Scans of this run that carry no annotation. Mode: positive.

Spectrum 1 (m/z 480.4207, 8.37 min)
m/z          intensità
-------------------------
199.173      661
201.923      605
208.022      647
235.796      900
242.243      690
349.258      619
415.284      605
439.334      605
441.385      633
478.563      999

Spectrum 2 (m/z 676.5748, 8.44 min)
m/z          intensità
-------------------------
309.101      246
313.271      266
542.918      271
598.383      241
609.905      246
620.900      241
642.425      669
642.923      999
643.428      369
657.297      354

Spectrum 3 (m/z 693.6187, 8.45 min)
m/z          intensità
-------------------------
197.084      474
207.053      396
227.139      370
265.113      465
311.293      370
420.903      413
621.899      379
664.437      405
685.908      500
691.454      999

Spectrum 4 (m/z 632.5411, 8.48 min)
m/z          intensità
-------------------------
175.015      129
226.955      124
320.182      166
498.913      134
576.380      221
577.377      127
598.395      999
598.896      455
599.395      380
629.891      134

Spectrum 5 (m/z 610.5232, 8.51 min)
m/z          intensità
-------------------------
135.002      88
226.955      88
418.123      100
474.952      87
554.375      133
554.885      92
576.382      999
576.887      658
577.384      386
583.354      88

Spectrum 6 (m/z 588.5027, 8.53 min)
m/z          intensità
-------------------------
215.238      201
270.972      181
298.279      194
314.314      211
554.368      999
554.874      685
555.371      426
586.054      215
586.367      181
586.675      184

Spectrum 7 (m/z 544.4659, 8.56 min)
m/z          intensità
-------------------------
135.002      121
270.971      116
474.937      148
481.263      110
510.342      999
510.839      287
511.343      343
511.851      217
533.484      128
540.852      136

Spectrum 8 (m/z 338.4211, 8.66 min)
m/z          intensità
-------------------------
117.053      736
135.003      684
171.022      438
205.202      754
253.983      701
255.899      999
261.255      649
269.289      947
288.931      421
321.318      701

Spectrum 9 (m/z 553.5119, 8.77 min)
m/z          intensità
-------------------------
134.995      246
213.115      246
226.971      326
227.952      246
430.911      251
523.408      272
550.623      566
550.653      326
551.351      999
551.635      363

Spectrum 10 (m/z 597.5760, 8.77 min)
m/z          intensità
-------------------------
111.905      450
204.194      431
212.016      402
253.898      450
425.298      480
471.801      421
565.454      431
578.061      411
595.381      999
595.519      529

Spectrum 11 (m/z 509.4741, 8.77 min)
m/z          intensità
-------------------------
122.078      567
215.127      743
256.154      702
408.231      702
442.226      756
463.214      581
473.389      648
507.145      581
507.328      999
507.406      972

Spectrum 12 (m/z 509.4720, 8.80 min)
m/z          intensità
-------------------------
134.998      393
231.111      368
247.024      401
302.826      368
401.940      442
439.014      352
488.381      385
507.333      999
507.406      377
507.795      401

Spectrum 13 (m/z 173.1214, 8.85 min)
m/z          intensità
-------------------------
106.958      833
123.943      999
153.859      666
171.066      975
173.120      333

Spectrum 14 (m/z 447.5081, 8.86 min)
m/z          intensità
-------------------------
198.231      322
237.253      266
255.271      877
271.973      272
313.306      999
314.311      438
371.346      344
379.066      277
381.294      294
433.110      261

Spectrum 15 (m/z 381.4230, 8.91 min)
m/z          intensità
-------------------------
136.112      905
180.212      736
244.180      754
270.969      792
281.251      698
298.994      792
314.995      924
321.790      905
341.191      886
353.341      999

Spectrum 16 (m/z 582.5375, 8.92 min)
m/z          intensità
-------------------------
134.998      613
243.934      568
245.095      545
309.993      534
430.916      999
447.900      965
496.829      693
547.892      727
579.646      613
580.398      727

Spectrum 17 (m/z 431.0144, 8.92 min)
m/z          intensità
-------------------------
158.960      439
173.078      180
226.950      999
324.132      205
347.408      184
416.379      192
428.731      238
429.123      217
429.368      297
429.440      188

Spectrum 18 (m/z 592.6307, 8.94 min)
m/z          intensità
-------------------------
259.124      469
270.976      599
405.209      489
438.259      510
456.838      999
560.388      599
576.741      519
589.423      859
590.411      739
590.445      829

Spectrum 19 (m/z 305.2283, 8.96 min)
m/z          intensità
-------------------------
100.086      666
193.940      275
248.144      840
267.173      536
280.058      478
285.058      463
302.898      145
303.102      999
303.217      550

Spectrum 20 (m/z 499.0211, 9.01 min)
m/z          intensità
-------------------------
132.167      227
226.951      999
296.170      293
362.921      605
364.943      247
391.186      222
425.286      242
430.912      620
458.945      262
497.330      267

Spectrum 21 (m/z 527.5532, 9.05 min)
m/z          intensità
-------------------------
214.801      674
227.127      525
324.900      537
341.310      674
479.740      599
489.962      712
510.301      525
524.380      525
525.287      999
525.333      650

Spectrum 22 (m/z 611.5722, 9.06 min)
m/z          intensità
-------------------------
158.967      494
226.989      505
270.979      999
282.067      599
336.924      505
362.926      505
474.933      704
478.012      547
608.877      505
609.891      484

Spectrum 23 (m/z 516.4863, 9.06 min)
m/z          intensità
-------------------------
235.132      445
242.923      455
265.972      445
309.931      455
353.260      435
379.917      999
400.908      425
446.883      475
447.912      435
472.901      435

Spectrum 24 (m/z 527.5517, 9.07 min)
m/z          intensità
-------------------------
118.994      321
243.941      335
277.182      364
306.891      350
359.159      357
484.997      364
492.435      335
507.177      357
517.753      400
525.286      999

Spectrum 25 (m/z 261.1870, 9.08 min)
m/z          intensità
-------------------------
133.058      451
135.056      290
212.152      854
221.113      612
235.885      355
241.269      838
241.947      645
258.922      451
259.078      999
259.115      516

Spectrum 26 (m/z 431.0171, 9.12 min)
m/z          intensità
-------------------------
158.962      300
175.110      113
226.951      999
294.191      113
294.935      173
362.920      138
390.384      113
397.227      125
429.273      110
429.317      150

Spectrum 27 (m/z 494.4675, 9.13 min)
m/z          intensità
-------------------------
109.140      712
135.007      698
158.963      794
226.951      999
270.973      575
362.917      807
427.213      602
430.909      588
469.251      999
491.317      602

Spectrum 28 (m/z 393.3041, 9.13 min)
m/z          intensità
-------------------------
206.061      346
224.120      538
227.961      557
238.198      596
325.018      711
350.315      865
353.181      788
384.989      999
391.115      788
391.222      404

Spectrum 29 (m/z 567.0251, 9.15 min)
m/z          intensità
-------------------------
226.951      154
245.083      140
294.943      137
362.923      170
366.744      133
430.912      999
431.919      140
477.085      118
500.900      128
529.815      149

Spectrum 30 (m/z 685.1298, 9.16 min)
m/z          intensità
-------------------------
361.036      119
430.923      119
469.933      119
512.622      130
549.151      119
579.259      116
669.401      157
682.323      170
683.441      999
683.530      278

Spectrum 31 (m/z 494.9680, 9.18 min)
m/z          intensità
-------------------------
197.092      344
226.948      675
356.351      398
362.921      999
389.260      236
406.267      230
455.135      270
492.294      263
493.142      243
493.255      263

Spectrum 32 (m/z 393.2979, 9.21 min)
m/z          intensità
-------------------------
311.797      581
327.033      929
391.304      999
391.733      279

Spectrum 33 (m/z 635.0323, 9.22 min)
m/z          intensità
-------------------------
129.056      226
135.004      256
176.990      243
226.951      660
294.939      209
362.923      560
430.910      999
614.769      269
615.396      213
633.449      252

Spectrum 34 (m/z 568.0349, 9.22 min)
m/z          intensità
-------------------------
226.958      344
314.028      212
362.928      450
370.680      189
430.913      999
437.198      193
498.904      306
549.482      189
564.917      189
565.454      208

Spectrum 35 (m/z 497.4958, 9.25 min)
m/z          intensità
-------------------------
158.963      314
213.185      177
226.950      999
227.950      218
296.985      181
363.930      197
448.900      242
460.269      181
494.348      189
494.381      222

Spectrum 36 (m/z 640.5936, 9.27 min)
m/z          intensità
-------------------------
135.004      583
226.959      604
611.414      718
611.620      593
622.613      739
637.270      562
637.889      531
638.738      645
638.853      510
640.592      999

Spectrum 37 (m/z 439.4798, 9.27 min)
m/z          intensità
-------------------------
202.993      365
243.944      403
270.989      394
305.974      355
349.172      432
371.166      384
394.886      480
400.238      547
436.857      394
437.234      999

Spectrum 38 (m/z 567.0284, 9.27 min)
m/z          intensità
-------------------------
163.111      191
205.949      156
211.769      150
226.950      424
240.235      150
294.933      150
349.165      169
362.927      255
430.914      999
556.396      185

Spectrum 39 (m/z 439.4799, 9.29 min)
m/z          intensità
-------------------------
135.005      247
173.070      231
221.972      247
311.934      236
371.296      231
399.323      220
413.806      231
427.826      279
437.169      226
437.237      999

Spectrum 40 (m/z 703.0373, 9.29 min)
m/z          intensità
-------------------------
226.953      999
362.928      241
430.909      747
449.292      219
566.889      500
634.877      222
686.591      222
701.388      292
701.454      273
701.532      241

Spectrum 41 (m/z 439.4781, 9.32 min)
m/z          intensità
-------------------------
242.739      184
301.985      288
308.007      282
333.680      282
343.201      178
371.277      368
379.372      270
422.373      276
435.050      190
437.230      999

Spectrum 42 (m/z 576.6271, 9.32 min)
m/z          intensità
-------------------------
189.176      725
277.131      838
284.910      741
369.883      789
483.980      805
528.844      725
560.803      821
573.391      999
573.842      805
574.888      886

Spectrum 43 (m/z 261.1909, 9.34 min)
m/z          intensità
-------------------------
92.908       767
158.802      536
165.089      666
187.110      637
190.094      594
216.071      753
219.217      710
224.162      623
259.078      999
259.112      681

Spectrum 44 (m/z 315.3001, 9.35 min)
m/z          intensità
-------------------------
132.018      799
133.162      843
181.948      999
186.004      599
202.931      244
313.154      821
313.232      843

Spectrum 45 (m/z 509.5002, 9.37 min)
m/z          intensità
-------------------------
159.111      293
226.950      473
263.796      323
329.919      233
337.121      239
403.133      305
475.309      263
507.324      999
507.331      497
507.803      568

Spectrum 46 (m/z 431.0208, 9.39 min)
m/z          intensità
-------------------------
158.962      127
159.969      117
198.926      89
226.950      999
228.951      117
294.939      146
362.922      127
397.238      106
399.199      110
429.321      160

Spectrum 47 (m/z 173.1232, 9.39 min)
m/z          intensità
-------------------------
84.953       999
146.094      999

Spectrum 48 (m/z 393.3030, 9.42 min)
m/z          intensità
-------------------------
155.805      455
158.963      999
354.203      379
391.167      455
391.202      556
393.306      303

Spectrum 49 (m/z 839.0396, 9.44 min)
m/z          intensità
-------------------------
148.124      187
226.953      967
270.980      233
362.926      999
430.905      533
435.076      191
634.868      233
702.860      293
771.482      236
798.964      236

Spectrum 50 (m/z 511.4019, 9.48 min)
m/z          intensità
-------------------------
128.955      511
142.936      999
156.066      477
226.953      398
304.970      511
457.358      545
475.795      477
508.334      704
509.305      431
509.342      454

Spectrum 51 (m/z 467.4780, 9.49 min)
m/z          intensità
-------------------------
135.002      307
265.962      999
266.962      292
331.949      269
340.189      277
372.920      346
404.741      323
433.247      346
465.169      246
465.432      377

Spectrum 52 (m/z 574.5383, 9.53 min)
m/z          intensità
-------------------------
199.005      477
319.186      477
406.969      522
487.348      670
510.344      556
511.937      568
571.303      534
571.394      829
571.903      999
572.892      522

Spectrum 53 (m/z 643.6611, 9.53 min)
m/z          intensità
-------------------------
164.920      567
270.001      678
270.979      642
283.260      617
449.207      580
511.923      580
640.429      999
640.953      987
641.412      642
641.594      888

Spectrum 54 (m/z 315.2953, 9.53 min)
m/z          intensità
-------------------------
85.975       826
94.869       672
109.969      864
138.127      615
159.063      903
227.217      980
274.802      807
276.093      999
294.088      807
313.168      672

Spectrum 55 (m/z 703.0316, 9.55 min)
m/z          intensità
-------------------------
128.952      120
226.951      999
227.951      178
362.926      293
566.884      424
618.361      135
634.879      231
676.808      122
679.047      158
701.389      186

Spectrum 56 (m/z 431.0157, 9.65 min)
m/z          intensità
-------------------------
131.911      98
158.968      127
198.251      93
226.950      999
227.952      93
263.876      91
294.944      156
362.927      158
415.252      93
429.169      98

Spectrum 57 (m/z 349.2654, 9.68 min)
m/z          intensità
-------------------------
114.942      51
151.066      144
218.167      834
347.127      999
347.162      412
347.220      288
347.279      124

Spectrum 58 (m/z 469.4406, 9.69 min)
m/z          intensità
-------------------------
150.973      341
158.018      357
186.870      349
200.070      365
200.951      341
221.977      357
265.962      999
266.959      325
308.947      463
381.304      430

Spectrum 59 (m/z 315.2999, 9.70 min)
m/z          intensità
-------------------------
203.904      711
223.218      999
225.155      677
249.720      677
255.088      322
260.824      592
288.282      559
307.134      372
313.161      525
313.210      356

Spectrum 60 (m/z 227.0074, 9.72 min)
m/z          intensità
-------------------------
90.979       319
145.954      290
158.966      999
159.968      284
169.088      236
172.019      260
184.995      266
197.106      248
202.025      360
212.128      296

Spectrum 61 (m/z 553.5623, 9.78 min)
m/z          intensità
-------------------------
177.035      323
226.955      331
284.931      331
287.108      381
331.171      323
352.882      338
381.091      359
391.742      345
551.356      999
551.634      388

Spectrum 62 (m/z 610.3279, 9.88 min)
m/z          intensità
-------------------------
135.002      386
158.965      472
221.085      551
270.982      986
355.068      999
356.058      435
357.068      631
362.933      539
474.940      564
590.057      429

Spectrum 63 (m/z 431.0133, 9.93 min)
m/z          intensità
-------------------------
158.961      160
172.827      104
187.175      114
226.951      999
226.988      93
294.938      245
362.923      663
364.918      104
428.225      112
429.320      160

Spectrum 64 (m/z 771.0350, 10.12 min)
m/z          intensità
-------------------------
226.949      999
294.935      212
362.926      393
430.917      227
498.897      234
566.883      277
634.874      526
702.855      221
767.497      206
768.087      212

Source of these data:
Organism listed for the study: Homo sapiens
Mass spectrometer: maXis
Preparation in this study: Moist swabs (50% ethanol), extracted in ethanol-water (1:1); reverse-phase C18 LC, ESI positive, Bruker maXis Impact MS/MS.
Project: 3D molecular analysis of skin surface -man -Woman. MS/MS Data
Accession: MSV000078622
